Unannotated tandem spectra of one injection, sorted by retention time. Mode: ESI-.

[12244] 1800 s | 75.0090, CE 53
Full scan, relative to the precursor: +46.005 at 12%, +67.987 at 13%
[50.1792,179] [63.7918,189] [63.8075,211] [72.7562,214] [75.0090,1000]

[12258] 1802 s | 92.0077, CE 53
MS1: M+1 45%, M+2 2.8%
[64.2245,885] [64.2564,874] [65.7466,808] [67.7987,1000]

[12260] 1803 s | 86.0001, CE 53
[50.0117,36] [69.6775,44] [75.6653,47] [81.0045,51] [86.0002,1000]

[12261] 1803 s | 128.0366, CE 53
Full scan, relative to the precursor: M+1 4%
[55.4995,418] [55.9909,419] [91.9907,424] [128.0368,1000]

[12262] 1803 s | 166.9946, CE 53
[68.9958,1000] [91.9904,197] [125.1571,104]

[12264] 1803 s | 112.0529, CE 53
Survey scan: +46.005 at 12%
[51.2283,178] [57.4141,179] [61.4151,173] [61.6710,169] [68.9959,274] [71.5703,172] [91.9902,268] [112.0533,1000]

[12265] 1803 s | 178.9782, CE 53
[50.6641,134] [53.6378,155] [68.1783,150] [84.9912,1000] [91.9885,264] [95.2927,152] [121.2432,174] [122.4324,205] [132.2858,196] [135.3353,183] [170.3973,214]

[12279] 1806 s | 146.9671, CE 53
[61.9883,1000]

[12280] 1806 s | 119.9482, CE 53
[61.9883,1000] [91.9906,13] [119.9480,12]

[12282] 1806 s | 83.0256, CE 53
[60.6511,63] [63.3696,62] [71.6002,63] [83.0255,1000]

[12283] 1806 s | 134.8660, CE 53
[91.9902,126] [92.0263,440] [134.8664,1000]

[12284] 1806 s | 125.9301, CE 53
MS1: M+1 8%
[51.5975,192] [56.1585,194] [78.8606,350] [91.9919,332] [112.8482,277] [125.9303,1000]

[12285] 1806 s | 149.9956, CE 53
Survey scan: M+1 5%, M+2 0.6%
[52.0021,530] [52.8584,537] [53.6920,528] [54.3832,528] [60.3141,522] [60.3481,573] [73.6757,581] [91.9901,1000] [92.9284,719] [112.3463,564]

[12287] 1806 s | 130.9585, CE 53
[50.7670,589] [51.2937,525] [57.9397,653] [58.6199,651] [71.0322,737] [86.9408,1000] [111.2665,665] [115.2124,684]

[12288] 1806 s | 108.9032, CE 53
[50.1783,847] [54.2008,905] [55.3989,934] [61.6146,815] [66.7425,887] [70.6443,853] [88.6868,1000]

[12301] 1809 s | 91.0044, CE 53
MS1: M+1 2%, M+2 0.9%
[53.7428,949] [76.5929,1000]

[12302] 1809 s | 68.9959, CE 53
[54.6118,1000] [55.3329,925]

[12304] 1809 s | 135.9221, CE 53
[59.4713,47] [61.9883,1000] [67.5862,55] [76.4383,55] [79.6501,57]

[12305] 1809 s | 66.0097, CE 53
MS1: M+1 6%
[56.9337,9] [66.0098,1000]

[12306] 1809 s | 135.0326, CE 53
[55.9503,187] [65.0146,577] [92.0262,1000] [135.0324,585]

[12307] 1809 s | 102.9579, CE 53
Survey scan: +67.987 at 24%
[57.3158,492] [58.1931,446] [59.4909,486] [61.9883,1000] [72.7391,536] [80.8208,454] [91.9916,938]

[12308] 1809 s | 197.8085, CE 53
[58.0176,142] [61.9883,1000] [68.9960,471] [91.9931,297] [128.9667,164] [159.0138,185] [162.8406,473] [191.0902,199] [197.8091,229]

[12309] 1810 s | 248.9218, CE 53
[61.9883,591] [99.9270,1000] [116.0729,227] [126.8382,217] [130.8941,243] [179.8761,243] [200.1749,237] [201.2086,228]

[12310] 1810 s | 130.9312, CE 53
[52.9261,814] [61.5082,713] [62.4923,720] [65.1857,848] [67.3244,927] [71.5072,803] [81.4966,854] [89.5006,973] [92.4849,884] [118.6108,1000]

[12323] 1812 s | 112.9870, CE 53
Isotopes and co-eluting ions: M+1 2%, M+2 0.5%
[68.9958,1000] [112.9872,40]

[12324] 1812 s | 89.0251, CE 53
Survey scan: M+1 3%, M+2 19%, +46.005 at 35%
[53.0998,82] [57.0047,87] [61.7059,83] [63.5130,92] [64.3555,97] [89.0251,1000]

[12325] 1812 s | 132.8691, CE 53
[51.0519,46] [68.9959,1000] [71.0141,239] [72.9932,47] [112.9870,145] [115.0054,312] [132.8691,394]

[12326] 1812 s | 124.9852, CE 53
[61.9884,1000] [72.8840,35] [91.9904,93] [96.9608,115]

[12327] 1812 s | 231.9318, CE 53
[51.9473,77] [61.9884,1000] [91.9919,153] [99.9269,157]

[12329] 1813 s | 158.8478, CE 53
[52.5046,413] [52.6557,422] [68.5449,460] [68.9959,1000] [78.3350,512] [89.2016,447] [91.9903,618] [121.6693,470] [158.8473,881]

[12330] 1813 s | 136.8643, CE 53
[53.9836,398] [65.9987,384] [91.9900,604] [93.0357,653] [136.8643,1000]

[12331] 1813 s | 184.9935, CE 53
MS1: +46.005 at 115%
[53.6674,111] [68.9958,1000] [75.2199,121] [95.1994,115] [131.0916,133] [156.4140,144]

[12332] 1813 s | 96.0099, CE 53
[50.0034,584] [51.0640,176] [58.9658,164] [68.0142,1000] [96.0103,259]

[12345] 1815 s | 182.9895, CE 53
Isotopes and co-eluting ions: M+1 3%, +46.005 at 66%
[68.9959,1000] [112.9871,275]

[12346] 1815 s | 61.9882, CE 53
[61.9883,1000]

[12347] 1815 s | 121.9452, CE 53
[51.1240,16] [59.7670,18] [61.9883,1000] [69.1823,21] [91.9916,24] [92.4020,26] [94.0309,22] [100.4003,21]

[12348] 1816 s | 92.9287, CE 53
[64.0066,376] [65.0145,869] [65.9985,294] [86.8843,183] [92.9289,1000]

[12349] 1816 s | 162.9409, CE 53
[61.9884,1000] [75.9362,33] [91.9894,59] [91.9941,39] [118.9943,54]

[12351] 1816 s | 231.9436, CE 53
[61.9883,1000] [67.9418,43] [70.0455,47] [91.9893,86] [95.8846,55] [99.9268,216] [117.9532,55] [146.9669,70] [180.1541,60]

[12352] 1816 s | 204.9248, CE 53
[51.3118,72] [60.2599,77] [61.9883,1000] [62.1655,67] [87.1186,74] [87.2402,76] [91.9900,117] [126.6329,110]

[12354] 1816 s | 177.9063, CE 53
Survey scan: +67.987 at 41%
[61.9883,1000] [63.3637,112] [73.5878,123] [87.6873,130] [88.7478,132] [91.9913,244] [93.7412,125] [96.3040,131] [156.5171,137] [162.7833,140]

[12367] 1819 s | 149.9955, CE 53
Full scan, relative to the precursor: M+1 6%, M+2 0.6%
[75.2494,130] [106.0060,509] [116.4282,152] [131.3510,141] [149.9956,1000]

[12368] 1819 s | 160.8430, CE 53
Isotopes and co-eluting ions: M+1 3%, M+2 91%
[50.0497,32] [91.9916,81] [144.8458,41] [151.1791,42] [160.8434,1000]

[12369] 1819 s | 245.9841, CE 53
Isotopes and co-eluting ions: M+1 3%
[61.9883,1000] [68.9959,15] [91.9918,21] [98.7951,11] [103.5963,11] [158.6340,10] [242.3488,11]

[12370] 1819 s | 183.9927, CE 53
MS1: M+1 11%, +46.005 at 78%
[62.9679,19] [67.8854,26] [68.9958,1000] [69.9992,484] [83.0898,21] [91.9888,30] [103.1068,22] [112.9870,81] [113.9903,246]

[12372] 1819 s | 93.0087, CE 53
[59.8966,155] [64.0067,257] [65.0146,858] [65.9985,199] [93.0104,1000]

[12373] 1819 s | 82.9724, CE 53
[51.1861,659] [52.7489,687] [53.2537,707] [60.9901,1000] [62.6077,737] [72.7159,921]

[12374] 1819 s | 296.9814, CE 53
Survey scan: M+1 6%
[63.9442,88] [68.9959,1000] [74.9383,99] [79.9578,90] [87.8887,81] [91.9927,150] [103.0390,91] [119.0518,219] [183.0131,327] [196.1874,92] [265.3003,101]

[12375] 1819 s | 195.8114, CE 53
[61.9883,300] [123.1628,237] [160.8433,1000] [195.8120,361]

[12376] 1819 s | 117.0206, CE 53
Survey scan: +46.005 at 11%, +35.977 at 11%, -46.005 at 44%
[73.0299,455] [90.0102,106] [99.9268,1000] [117.0212,130]

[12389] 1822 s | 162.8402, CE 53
[61.9883,1000] [67.9849,28] [72.0058,33] [91.9945,35] [118.9942,35] [138.9226,34] [162.8406,699]

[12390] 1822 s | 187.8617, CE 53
[51.0758,31] [61.9366,32] [61.9883,1000] [70.8770,34] [71.0262,36] [77.0620,36] [91.9899,64] [115.1205,43] [141.8694,702] [159.8300,43] [159.8801,412] [187.8622,65]

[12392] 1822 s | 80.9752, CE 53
[51.6143,843] [54.1639,875] [55.2071,893] [56.1130,831] [63.6632,974] [72.7754,997] [74.3580,1000]

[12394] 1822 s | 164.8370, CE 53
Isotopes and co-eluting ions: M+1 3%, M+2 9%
[51.1156,106] [52.4286,113] [61.7489,122] [61.9883,295] [104.6877,127] [109.7677,127] [118.7285,115] [155.5568,139] [164.8371,1000]

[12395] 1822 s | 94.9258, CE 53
[63.0294,254] [91.9887,330] [91.9936,377] [94.9258,1000]

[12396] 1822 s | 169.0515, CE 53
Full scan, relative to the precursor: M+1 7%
[61.0115,489] [62.0483,559] [83.0144,893] [85.0298,735] [91.9926,1000] [104.1001,461] [125.9124,573] [169.0524,814]

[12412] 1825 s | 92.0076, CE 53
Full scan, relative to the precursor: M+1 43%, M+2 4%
[50.7378,956] [62.4540,1000]

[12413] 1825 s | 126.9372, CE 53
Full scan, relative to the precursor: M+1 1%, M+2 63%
[72.9212,49] [75.0208,43] [82.9465,1000] [126.9366,57]

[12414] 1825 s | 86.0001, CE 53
[55.9213,35] [61.5466,36] [70.4082,31] [70.8748,33] [86.0002,1000]

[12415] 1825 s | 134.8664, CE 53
[65.0145,211] [66.0097,149] [87.0398,100] [92.0263,411] [99.9264,112] [134.8669,1000]

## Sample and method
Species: Mus musculus
Acquired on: Thermo Q Exactive Orbitrap
Preparation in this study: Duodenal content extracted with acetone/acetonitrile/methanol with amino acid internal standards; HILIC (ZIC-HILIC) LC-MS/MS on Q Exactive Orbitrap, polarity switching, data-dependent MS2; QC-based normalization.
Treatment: intracerebroventricular leptin
Dose: 3 µg per mouse
Material: duodenum intestinal content
Time: 4 h after injection
Sample: treatment group: Leptin
Study: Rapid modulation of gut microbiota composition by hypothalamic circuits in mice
